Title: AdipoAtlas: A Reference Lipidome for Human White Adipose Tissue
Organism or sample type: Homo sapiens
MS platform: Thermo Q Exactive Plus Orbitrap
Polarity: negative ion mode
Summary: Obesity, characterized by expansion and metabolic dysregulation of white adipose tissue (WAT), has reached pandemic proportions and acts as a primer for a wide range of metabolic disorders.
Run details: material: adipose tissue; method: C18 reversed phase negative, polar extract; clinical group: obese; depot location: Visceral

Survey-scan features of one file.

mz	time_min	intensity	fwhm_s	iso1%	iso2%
349.236	10.23	1.3e5	13	31	-
488.415	10.23	1.3e5	4	-	-
381.174	10.23	7.3e4	12	-	-
159.939	10.23	7.0e4	19	-	-
599.191	10.23	5.2e4	18	-	-
477.343	10.23	4.8e4	9	-	-
488.422	10.23	4.1e4	11	-	-
531.204	10.24	5.7e4	15	-	-
480.197	10.24	6.4e4	13	-	-
444.369	10.25	4.1e5	9	28	-
415.228	10.26	8.3e4	16	-	-
434.340	10.26	8.3e4	8	24	33
443.223	10.26	5.2e4	18	33	-
440.374	10.30	6.7e4	8	35	-
751.143	10.30	3.8e4	13	-	-
410.176	10.32	7.4e4	10	27	-
677.139	10.34	3.7e4	9	-	-
497.308	10.37	8.7e4	11	-	-
560.396	10.37	8.7e4	11	-	-
435.348	10.39	5.9e4	11	38	-
420.356	10.44	1.3e5	10	-	-
326.904	10.45	3.9e4	111	-	-
419.353	10.47	4.1e5	10	-	-
393.278	10.47	4.1e4	10	-	-
505.332	10.66	3.9e4	7	41	-
451.343	10.74	5.5e4	18	-	-
465.304	10.79	4.4e5	10	33	-
533.292	10.79	7.9e4	10	-	-
393.278	10.80	7.0e4	7	-	-
426.310	10.81	5.1e4	10	-	-
492.195	10.82	4.0e4	11	-	-
173.926	10.83	5.4e4	106	-	-
948.592	10.83	4.7e4	8	-	-
425.306	10.85	1.6e5	10	-	-
439.322	10.85	5.5e4	12	38	-
947.589	10.86	8.3e4	7	-	-
328.904	10.86	4.6e4	110	-	-
383.317	10.86	3.9e4	10	-	-
459.327	10.87	1.0e5	9	33	-
304.914	10.98	2.4e5	110	-	-
370.887	10.99	8.1e4	107	-	-
327.921	10.99	5.2e4	107	-	-
566.834	10.99	4.4e4	76	-	-
259.934	11.01	6.3e4	107	-	-
493.353	11.02	5.0e4	9	-	-
539.359	11.13	4.0e4	9	30	-
235.926	11.17	8.2e4	95	-	-
134.866	11.18	4.3e5	4	-	-
158.978	11.19	6.5e5	11	-	-
492.383	11.19	3.7e4	8	-	-
502.411	11.20	1.1e5	10	36	-
167.837	11.24	5.8e4	86	-	-
443.247	11.26	3.7e4	11	-	-
146.966	11.27	1.2e5	90	-	-
158.978	11.28	6.3e5	9	-	-
531.883	11.28	4.3e4	66	-	-
402.885	11.31	7.0e4	106	-	-
506.861	11.32	5.2e4	99	-	-
498.847	11.33	4.3e4	85	-	-
178.978	11.35	4.7e5	98	-	-
479.320	11.39	8.1e4	11	-	-
989.599	11.39	5.6e4	7	73	25
296.951	11.39	4.8e4	107	-	-
168.836	11.39	4.4e4	68	-	-
148.950	11.41	6.8e4	110	-	-
215.868	11.42	4.9e4	56	-	-
197.963	11.44	7.1e4	107	-	-
509.330	11.44	6.3e4	9	-	-
436.877	11.45	1.6e5	106	-	-
394.892	11.46	1.1e5	109	-	-
243.953	11.46	5.9e4	51	-	-
230.766	11.48	1.4e5	59	-	-
216.937	11.48	7.2e4	106	-	-
176.923	11.48	3.7e4	98	-	-
256.955	11.49	7.4e4	102	-	-
284.925	11.49	5.4e4	107	-	-
364.938	11.50	5.6e4	107	-	-
232.764	11.51	1.6e5	54	-	-
458.869	11.51	3.7e4	53	-	-
295.954	11.52	4.5e4	84	-	-
119.947	11.53	9.3e4	119	-	-
236.759	11.53	5.3e4	53	-	-
354.909	11.54	3.7e4	102	-	-
378.918	11.55	1.0e6	108	-	-
504.864	11.55	1.3e5	106	-	-
169.833	11.55	4.9e4	51	-	-
225.897	11.55	4.5e4	85	-	-
512.878	11.55	4.4e4	91	-	-
239.949	11.55	4.3e4	57	-	-
333.898	11.55	4.0e4	91	-	-
296.890	11.56	7.9e4	109	-	-
234.912	11.58	5.5e4	111	-	-
134.866	11.58	5.0e5	3	-	-
234.761	11.61	1.2e5	53	-	-
513.253	11.62	4.9e4	9	-	-
510.881	11.63	1.4e5	107	-	-
352.912	11.63	8.9e4	86	-	-
380.863	11.63	3.9e4	109	-	-
170.833	11.64	5.3e4	81	-	-
180.973	11.67	6.3e5	314	-	-
300.902	11.67	1.5e5	110	-	-
298.887	11.69	5.3e4	108	-	-
395.908	11.71	5.9e4	106	-	-
463.896	11.71	4.3e4	105	-	-
364.877	11.71	4.3e4	51	-	-
442.894	11.72	1.7e5	107	-	-
572.851	11.72	1.1e5	88	-	-
598.855	11.72	7.1e4	105	-	-
640.839	11.72	6.5e4	80	-	-
396.891	11.72	6.4e4	106	-	-
438.874	11.72	5.3e4	93	-	-
453.926	11.72	5.2e4	95	40	-
362.941	11.73	3.7e5	106	-	-
232.915	11.73	1.6e5	117	-	-
302.899	11.73	5.7e4	108	-	-
432.865	11.73	4.0e4	86	-	-
440.889	11.74	2.3e5	106	-	-
368.889	11.74	2.2e5	108	8	-
588.898	11.74	2.0e5	106	-	-
401.925	11.74	5.7e4	107	-	-
578.869	11.75	9.1e4	104	-	-
462.880	11.75	7.9e4	107	-	-
382.911	11.75	3.6e4	34	-	-
356.924	11.77	6.8e4	107	-	-
708.826	11.77	4.5e4	51	-	-
588.837	11.78	6.0e4	90	-	-
634.890	11.78	4.0e4	54	-	-
404.882	11.78	3.9e4	73	-	-
492.899	11.79	7.6e4	106	-	-
666.842	11.79	4.9e4	86	-	-
316.887	11.80	9.8e4	374	-	-
656.825	11.80	4.7e4	68	-	-
333.938	11.81	9.1e4	108	-	-
520.849	11.81	7.7e4	107	-	-
786.843	11.81	6.3e4	57	-	-
444.891	11.81	6.1e4	108	-	-
780.826	11.81	5.4e4	39	-	-
447.909	11.81	5.3e4	104	-	-
571.317	11.83	8.8e4	12	-	-
452.862	11.83	8.6e4	107	-	-
515.897	11.83	6.3e4	90	-	-
628.873	11.83	4.7e4	85	-	-
712.838	11.84	7.8e4	57	-	-
566.903	11.84	5.7e4	93	-	-
734.829	11.84	4.1e4	16	-	-
489.391	11.84	8.6e5	11	28	5
158.978	11.84	6.4e5	11	-	-
508.876	11.84	2.2e5	105	12	-
576.864	11.84	1.7e5	102	-	-
372.901	11.84	1.6e5	107	-	-
586.378	11.84	1.4e5	12	36	-
718.855	11.84	1.1e5	51	15	-
913.583	11.84	7.4e4	8	62	-
541.391	11.84	4.5e4	10	-	-
516.426	11.84	3.7e4	11	-	-
426.395	11.85	3.9e5	9	25	3
520.910	11.85	3.5e5	107	12	5
498.397	11.85	2.5e5	10	29	-
650.868	11.85	1.8e5	89	-	-
644.851	11.85	1.2e5	88	16	42
656.885	11.85	1.1e5	32	-	-
379.922	11.85	9.1e4	106	-	-
530.867	11.85	8.7e4	105	-	-
497.401	11.85	7.8e4	10	-	-
560.886	11.85	7.0e4	66	-	-
469.401	11.85	5.4e4	4	-	-
461.364	11.85	4.6e4	7	-	-
118.102	11.85	4.2e4	8	-	-
254.917	11.86	2.7e5	365	-	-
540.388	11.87	1.3e5	11	-	-
458.879	11.87	8.8e4	149	-	-
498.916	11.87	7.7e4	103	-	-
466.375	11.87	5.2e4	9	-	-
594.854	11.87	4.8e4	54	-	-
583.884	11.87	4.7e4	47	-	-
537.900	11.87	4.1e4	57	-	-
542.364	11.88	1.0e5	12	32	-
561.289	11.88	5.9e4	13	-	-
430.860	11.88	3.8e4	84	-	-
472.420	11.90	1.2e5	7	-	-
363.942	11.91	5.1e4	84	-	-
469.913	11.91	4.9e4	95	-	-
582.881	11.92	3.4e5	103	-	-
288.936	11.92	1.2e5	109	-	-
724.872	11.92	5.8e4	21	-	-
514.893	11.93	5.1e5	106	-	-
536.884	11.93	8.8e4	107	-	-
424.912	11.93	8.7e4	106	-	-
265.951	11.93	6.1e4	108	-	-
604.872	11.93	5.9e4	74	-	-
408.312	11.93	5.7e4	8	26	-
714.844	11.93	3.7e4	29	-	-
446.906	11.94	6.2e5	107	-	-
134.866	11.94	5.8e5	9	-	-
526.855	11.94	3.9e4	11	-	-
430.928	11.95	1.0e5	107	17	-
248.900	11.96	1.1e5	376	-	-
493.336	12.00	1.2e5	11	32	-
915.599	12.04	4.5e5	8	67	20
961.604	12.04	2.8e5	8	64	24
